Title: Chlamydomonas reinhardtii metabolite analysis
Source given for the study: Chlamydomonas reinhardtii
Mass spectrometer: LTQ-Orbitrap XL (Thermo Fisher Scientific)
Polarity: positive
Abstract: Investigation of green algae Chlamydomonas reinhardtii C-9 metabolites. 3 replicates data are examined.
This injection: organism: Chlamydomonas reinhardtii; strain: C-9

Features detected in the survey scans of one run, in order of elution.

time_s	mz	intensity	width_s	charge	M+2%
1245	1458.7669	3.1e4	30	1	-
1245	287.1838	3.1e4	27	-	-
1245	890.9387	3.1e4	53	-	-
1248	342.1560	4.6e4	23	-	-
1248	194.0660	4.4e4	26	-	-
1248	171.5816	4.1e4	20	-	-
1248	323.6920	3.9e4	24	-	-
1248	192.0743	3.8e4	36	-	-
1252	372.8045	6.5e4	29	-	-
1252	1099.0002	3.6e4	30	-	-
1255	1094.5774	9.9e4	46	-	-
1255	175.0988	6.9e4	23	-	-
1255	194.1393	6.2e4	42	-	-
1255	810.3799	5.4e4	114	-	-
1255	971.9408	3.7e4	29	2	-
1258	368.0229	1.2e5	26	-	-
1258	436.0102	4.1e4	26	-	-
1258	1330.1250	3.5e4	23	2	-
1258	935.4420	3.3e4	23	2	-
1261	817.4153	6.0e4	38	2	-
1261	181.0733	3.2e4	22	-	-
1271	267.1549	3.2e4	22	-	-
1274	235.1695	3.0e4	94	-	-
1277	586.3033	9.1e4	25	2	-
1277	358.1219	6.9e4	19	-	-
1277	235.1740	5.7e4	60	-	-
1280	164.0917	1.8e5	38	-	-
1280	180.1362	1.3e5	28	2	-
1280	689.2110	9.6e4	19	1	-
1280	445.1927	7.4e4	19	1	-
1280	476.7401	5.0e4	28	-	-
1280	235.1882	3.1e4	19	-	-
1283	196.1223	1.4e5	32	2	-
1283	362.9262	6.9e4	128	-	-
1283	225.6391	4.4e4	28	-	-
1283	849.3010	3.8e4	41	-	-
1283	1081.5541	3.5e4	28	-	-
1286	352.2027	1.3e5	25	2	-
1286	309.1378	6.2e4	47	1	-
1286	430.9136	4.1e4	138	-	-
1286	684.8346	3.7e4	25	2	-
1286	186.0602	3.4e4	19	-	-
1286	811.3909	3.3e4	32	-	-
1293	425.1539	1.6e5	35	2	-
1293	810.3819	3.5e4	35	-	-
1296	372.4701	1.1e5	29	-	-
1296	501.2722	3.6e4	32	2	-
1299	225.1322	6.7e4	32	-	-
1299	1068.3213	3.7e4	38	-	-
1302	672.8200	5.9e4	29	2	-
1302	210.0972	3.7e4	19	-	-
1302	426.0906	3.6e4	57	-	-
1309	423.7285	4.9e4	29	2	-
1309	1068.0708	4.5e4	28	-	-
1309	515.2877	3.3e4	29	-	-
1312	269.1607	1.7e5	25	1	-
1312	235.1752	6.9e4	35	-	-
1312	810.8786	4.2e4	115	2	-
1315	1119.7263	1.8e5	182	-	-
1315	1146.7539	8.8e4	141	-	-
1315	209.9460	5.6e4	112	-	-
1315	843.4540	4.9e4	157	-	-
1315	193.1313	4.4e4	54	-	-
1315	770.9039	4.2e4	25	2	-
1315	1215.6323	3.5e4	32	-	-
1318	322.1872	1.5e5	26	1	-
1318	1361.7624	7.3e4	262	-	-
1318	265.1393	6.9e4	22	-	-
1318	343.2156	6.1e4	32	2	-
1318	411.4538	5.2e4	63	-	-
1318	378.0429	4.8e4	83	-	-
1318	1067.8202	4.6e4	48	-	-
1318	287.1171	4.3e4	26	-	-
1318	1214.2947	4.0e4	29	3	-
1318	1067.5696	3.8e4	51	-	-
1318	664.8276	3.3e4	29	2	-
1321	183.6104	5.3e4	32	-	-
1321	184.1120	3.4e4	93	-	-
1321	252.2168	3.3e4	185	-	-
1325	414.1603	4.1e4	16	-	-
1325	170.6026	3.5e4	29	-	-
1328	588.8056	1.4e5	32	2	-
1328	296.1785	1.4e5	29	2	-
1331	235.1852	7.5e4	99	-	-
1331	609.3019	2.9e4	122	-	-
1334	452.1873	1.5e5	19	1	-
1334	230.6601	1.4e5	26	2	-
1334	863.0446	1.0e5	130	-	-
1334	300.7074	9.7e4	29	2	-
1334	415.6991	5.1e4	207	-	-
1334	703.8307	3.6e4	26	2	-
1334	310.1848	3.5e4	42	-	-
1334	409.7476	3.1e4	35	-	-
1338	294.1811	1.6e5	26	1	-
1338	181.1027	1.0e5	26	2	-
1338	180.1237	7.7e4	45	2	-
1338	684.2558	4.7e4	19	-	-
1338	414.7216	4.2e4	22	-	-
1338	361.1981	3.1e4	35	-	-
1338	420.2288	3.0e4	26	-	-
1341	504.7714	1.4e5	29	2	-
1341	689.2110	1.2e5	16	1	-
1341	823.4102	3.5e4	76	-	-
1344	617.8065	7.5e4	32	2	-
1344	799.4149	5.5e4	32	-	-
1344	175.1310	4.2e4	406	-	-
1344	358.2209	3.3e4	29	-	-
1344	316.1739	3.1e4	22	-	-
1344	1273.6721	3.1e4	54	1	-
1344	372.0988	3.0e4	154	-	-
1350	1147.7574	6.8e4	147	-	-
1350	437.2609	4.9e4	29	2	-
1353	235.1854	7.6e4	58	1	-
1353	235.1751	6.8e4	138	-	-
1353	799.9164	3.7e4	32	-	-
1353	424.1924	3.3e4	19	-	-
1353	535.2700	3.1e4	98	-	-
1357	167.0997	2.0e5	26	2	-
1357	287.0762	1.7e5	19	-	-
1357	573.1453	8.0e4	19	1	-
1357	235.1742	6.0e4	55	-	-
1357	558.7645	4.6e4	32	-	-
1357	906.9236	4.3e4	32	2	-
1357	395.1658	3.9e4	19	-	-
1357	333.1920	3.6e4	29	-	-
1357	609.3025	3.2e4	19	-	-
1357	376.0495	3.1e4	16	-	-
1357	1274.3406	3.0e4	58	-	-
1360	432.0257	1.4e5	145	2	-
1360	749.7485	6.5e4	32	-	-
1360	708.2555	5.7e4	19	-	-
1360	381.1502	3.3e4	19	-	-
1360	1149.5431	3.0e4	32	2	-
1363	1407.5512	1.1e5	22	1	21
1363	166.1206	5.8e4	32	-	-
1363	1429.5330	5.6e4	29	1	37
1363	845.9332	5.1e4	416	-	-
1363	730.2373	3.9e4	19	1	-
1363	437.7349	3.0e4	22	2	-
1366	415.1975	1.2e5	296	-	-
1366	1120.7296	7.2e4	157	-	-
1366	851.2639	6.9e4	19	1	-
1366	259.6445	4.5e4	22	-	-
1366	190.1080	4.2e4	19	-	-
1366	1073.5955	3.0e4	29	1	-
1366	1274.0062	3.0e4	51	-	-
1369	749.4140	5.5e4	29	1	-
1369	750.0828	4.2e4	32	-	-
1369	177.6104	4.1e4	26	-	-
1369	179.1284	4.0e4	58	-	-
1369	255.0466	3.4e4	19	-	-
1373	273.0031	5.2e4	19	-	-
1373	432.7265	3.2e4	29	-	-
1376	319.1399	6.6e4	25	-	-
1376	744.8646	6.5e4	29	2	-
1376	411.2031	5.7e4	61	-	-
1376	810.8813	4.6e4	156	-	-
1376	562.8374	3.4e4	139	-	-
1376	282.0784	3.1e4	16	-	-
1379	150.0761	9.2e4	95	-	-
1379	539.2193	5.3e4	16	-	-
1379	422.1767	3.2e4	16	-	-
1379	810.3684	3.1e4	16	-	-
1379	193.1005	3.0e4	19	-	-
1382	459.0671	9.3e4	19	-	-
1382	259.0722	8.7e4	19	-	-
1382	230.5389	5.7e4	22	-	-
1382	176.1049	5.5e4	29	-	-
1382	231.0351	5.1e4	23	-	-
1382	163.5947	4.8e4	45	-	-
1382	419.1907	4.7e4	42	-	-
1382	281.0541	4.2e4	23	-	-
1382	510.1928	3.9e4	19	-	-
1382	1123.7194	3.2e4	156	-	-
1385	1207.0567	1.6e5	29	2	-
1385	903.3124	8.3e4	16	1	-
1385	323.0691	6.3e4	33	-	-
1385	1247.4777	4.9e4	19	1	-
1385	494.2091	4.4e4	19	-	-
1385	527.1581	4.3e4	13	-	-
1385	378.0453	4.2e4	71	-	-
1385	209.1264	3.8e4	26	-	-
1385	563.1489	3.5e4	22	-	-
1385	805.0401	3.1e4	23	3	-
1385	1123.6280	3.0e4	91	-	-
1389	189.1346	1.6e5	19	-	-
1389	1083.5560	5.6e4	48	-	-
1392	654.3569	1.5e5	32	2	-
1392	244.0749	3.9e4	20	-	-
1392	893.1735	3.6e4	29	-	-
1395	533.7616	5.9e4	29	2	-
1395	810.9423	5.1e4	81	-	-
1395	1082.8874	4.1e4	38	1	-
1395	762.6862	2.9e4	23	3	-
1398	694.1885	6.8e4	20	2	-
1398	505.1762	5.0e4	32	-	-
1398	747.1697	3.8e4	26	-	-
1398	686.2024	3.0e4	13	-	-
1398	809.1713	2.9e4	32	-	-
1402	765.2061	1.5e5	29	1	-
1402	325.1128	1.4e5	29	1	-
1402	1275.5031	1.2e5	26	1	17
1402	825.1860	9.7e4	29	-	-
1402	345.1027	9.3e4	32	2	-
1402	705.1850	8.7e4	29	1	-
1402	1350.4781	7.0e4	17	-	-
1402	720.1406	6.8e4	32	1	-
1402	1016.3389	3.4e4	26	-	-
1402	767.1541	3.4e4	26	-	-
1402	154.0850	3.4e4	22	-	-
1402	178.6000	3.2e4	20	-	-
1405	173.1159	1.7e5	29	2	-
1405	1083.2218	7.4e4	51	1	-
1405	1154.5169	6.4e4	35	2	-
1405	235.1763	6.3e4	38	-	-
1405	345.2243	5.5e4	29	-	-
1405	378.0426	4.8e4	71	-	-
1405	181.1259	4.1e4	25	-	-
1405	215.1253	3.5e4	422	-	-
1405	463.7129	3.2e4	16	-	-
1408	262.1396	4.9e4	16	-	-
1408	587.3036	4.6e4	29	-	-
1408	423.2580	3.8e4	22	-	-
1408	361.2348	3.5e4	25	-	-
1411	291.1298	1.9e5	22	-	-
1411	284.9949	1.4e5	19	-	-
1411	242.0304	1.2e5	19	-	-
1411	263.0130	1.0e5	19	-	-
1411	837.7795	4.9e4	46	3	-
1411	494.1979	4.7e4	25	-	-
1411	306.9768	4.7e4	16	-	-
1411	186.1237	4.3e4	22	-	-
1411	930.4267	3.6e4	16	2	-
1411	394.2244	3.4e4	28	-	-
1411	154.9871	3.4e4	16	-	-
1414	159.1128	1.6e5	55	-	-
1414	469.0495	1.5e5	18	-	-
1414	185.5405	1.2e5	20	-	-
1414	224.0374	9.8e4	20	-	-
1414	173.0784	8.8e4	553	-	-
1414	168.4921	5.3e4	16	-	-
1414	195.1289	4.8e4	60	-	-
1414	375.2349	4.6e4	32	-	-
1414	478.2510	3.6e4	22	-	-
1414	187.6457	3.6e4	69	-	-
1414	562.3360	3.4e4	144	-	-
1414	250.9970	3.3e4	15	-	-
1414	370.0736	3.3e4	39	-	-
1414	357.2493	3.0e4	25	-	-
1418	324.0590	1.3e5	18	-	-
1418	419.4411	5.2e4	18	-	-
1418	208.6344	5.1e4	31	-	-
1418	170.0924	4.9e4	18	-	-
1418	278.1531	4.2e4	26	-	-
1418	639.3320	3.0e4	20	-	-
1421	175.0899	1.3e5	369	-	-
1421	200.0406	1.3e5	17	-	-
1421	404.0950	3.7e4	12	-	-
1421	810.9600	3.7e4	30	-	-
1423	178.0587	1.9e5	17	-	-
1423	157.0738	1.5e5	16	-	-
1423	265.1116	1.2e5	46	-	-
1423	156.0831	6.8e4	13	-	-
1423	471.0590	6.3e4	19	-	-
1423	156.0711	5.3e4	14	-	-
1423	156.0856	3.3e4	14	-	-
1426	381.1502	4.3e4	19	-	-
1426	163.5947	4.2e4	31	-	-
1426	582.1647	4.1e4	11	-	-
1426	591.2760	3.6e4	11	-	-
1426	638.8302	3.6e4	23	-	-
1429	308.0908	1.5e5	19	-	-
1429	214.5495	8.9e4	21	-	-
1429	819.1857	8.5e4	13	-	-
1429	241.0108	6.8e4	19	-	-
1429	191.0485	6.6e4	16	-	-
1429	1023.4590	5.7e4	19	2	-
1429	838.4478	4.2e4	55	-	-
1429	278.5724	3.8e4	42	-	-
1429	338.0474	3.2e4	16	-	-
1431	601.2069	1.6e5	13	-	-
1431	215.5507	1.1e5	19	-	-
1431	678.0368	9.6e4	39	3	-
1431	214.0553	7.7e4	19	-	-
1431	1112.1870	5.6e4	24	-	-
1431	179.0901	5.2e4	24	-	-
1431	841.1680	4.4e4	16	-	-
1431	635.1413	4.2e4	36	-	-
1431	152.5843	3.9e4	13	-	-
1431	853.1831	3.7e4	10	-	-
1431	352.1701	3.6e4	13	-	-
1431	748.9012	3.6e4	27	-	-
1431	175.1092	3.4e4	21	-	-
1431	519.0821	3.1e4	16	-	-
1434	1090.2045	1.7e5	21	1	-
1434	175.1115	9.6e4	16	-	-
1434	175.1267	6.5e4	19	-	-
1434	158.0924	5.6e4	22	-	-
1434	157.1083	3.9e4	19	-	-
1434	877.1607	3.4e4	16	-	-
1434	609.2625	3.2e4	38	-	-
1437	349.2304	1.9e5	19	1	-
1437	308.0811	1.7e5	24	2	-
1437	175.1252	9.7e4	19	-	-
1437	175.1134	8.8e4	31	-	-
1437	1012.3401	8.3e4	14	1	-
1437	371.2124	8.0e4	19	-	-
1437	175.1079	6.7e4	14	-	-
1437	175.1104	5.4e4	21	-	-
1437	638.4073	5.0e4	14	2	-
1437	175.1062	4.9e4	19	-	-
1437	392.2874	4.4e4	327	-	-
1437	184.0858	4.1e4	13	-	-
1437	175.1332	4.1e4	14	-	-
1437	1057.3935	3.7e4	13	-	-
1437	373.2808	3.3e4	94	-	-
1437	891.4402	3.0e4	126	-	-
1437	275.0435	2.9e4	16	-	-
1439	1103.7025	1.5e5	763	-	-
1439	1501.3374	6.7e4	19	1	-
1439	492.2380	6.6e4	24	2	-
1439	595.9877	6.1e4	30	-	-
1439	1275.8077	5.5e4	19	1	-
1439	970.1920	5.1e4	16	2	-
1439	810.3779	5.0e4	183	2	-
1439	428.0365	4.9e4	30	-	-
1439	1034.3225	4.7e4	14	-	-
1439	908.4617	4.5e4	21	2	-
1439	839.4270	3.9e4	105	2	-
1439	358.5237	3.8e4	30	-	-
1439	664.1608	3.7e4	28	-	-
1439	892.1473	3.7e4	14	-	-
1439	577.9772	3.1e4	20	-	-
1439	332.5802	3.1e4	25	-	-
1439	1321.0258	3.1e4	33	-	-
1439	743.0327	3.0e4	48	-	-
1442	360.0231	1.4e5	33	-	-
1442	343.5463	1.2e5	30	2	-
1442	524.0577	1.2e5	28	-	-
1442	382.0201	1.1e5	30	2	-
1442	690.5718	1.1e5	23	-	-
1442	334.1065	9.9e4	19	-	-
1442	762.0937	9.4e4	33	1	-
1442	1082.7270	7.2e4	17	-	-
1442	541.1374	6.8e4	14	-	-
1442	683.0898	6.5e4	25	2	-
1442	829.2820	5.4e4	14	-	-
1442	1474.0250	5.4e4	17	-	-
1442	156.5869	5.2e4	28	-	-
1442	1523.3193	4.5e4	17	-	-
1442	912.1726	4.1e4	28	-	-
1442	1381.1446	3.9e4	30	-	-
1442	1182.2656	3.8e4	11	-	-
1442	785.1907	3.3e4	17	-	-
1442	461.3871	3.3e4	20	-	-
1442	255.1450	3.2e4	28	-	-
1442	879.9508	3.0e4	84	-	-
1442	897.9722	3.0e4	19	-	-
1445	1006.6621	1.7e5	17	2	-
1445	882.1921	9.2e4	23	1	-
1445	461.0526	8.6e4	20	-	-
1445	1022.6305	7.5e4	20	1	-
1445	851.2639	6.5e4	14	1	-
1445	1327.7271	5.7e4	9	-	-
1445	446.0731	5.7e4	16	-	-
1445	460.7170	5.6e4	23	-	-
1445	261.1307	4.1e4	1063	-	-
1445	664.0740	3.7e4	25	-	-
1445	779.6214	3.6e4	30	-	-
1445	1023.1315	3.4e4	23	-	-
1445	1301.5878	3.3e4	17	-	-
1445	675.0998	3.3e4	30	-	-
1445	1229.5272	3.0e4	19	-	-
1448	718.0356	1.4e5	35	1	-
1448	1371.1899	1.1e5	20	1	-
1448	219.0827	9.5e4	28	-	-
1448	1272.3902	8.4e4	35	1	34
1448	1152.9603	7.7e4	28	2	-
1448	1017.6530	7.5e4	20	2	-
1448	711.7193	5.9e4	34	3	-
1448	251.1607	5.9e4	28	-	-
1448	786.0232	4.1e4	12	-	-
1448	174.1181	4.0e4	49	-	-
1448	1393.1719	4.0e4	23	-	-
1448	1321.3612	3.4e4	20	-	-
1448	664.1733	3.1e4	20	-	-
1448	287.0701	3.1e4	24	-	-
1451	607.2457	1.8e5	20	1	-
1451	338.1821	1.2e5	22	-	-
1451	776.0678	1.0e5	20	-	-
1451	664.0840	8.4e4	20	-	-
1451	763.0335	5.6e4	20	-	-
1451	702.0727	3.9e4	23	-	-
1451	784.0761	3.9e4	25	-	-
1451	344.5410	3.2e4	33	-	-
1454	169.5947	1.5e5	22	-	-
1454	539.2696	1.3e5	31	2	-
1454	201.6266	3.3e4	100	-	-
1457	854.1857	7.6e4	16	1	-
1457	432.0702	7.5e4	13	2	-
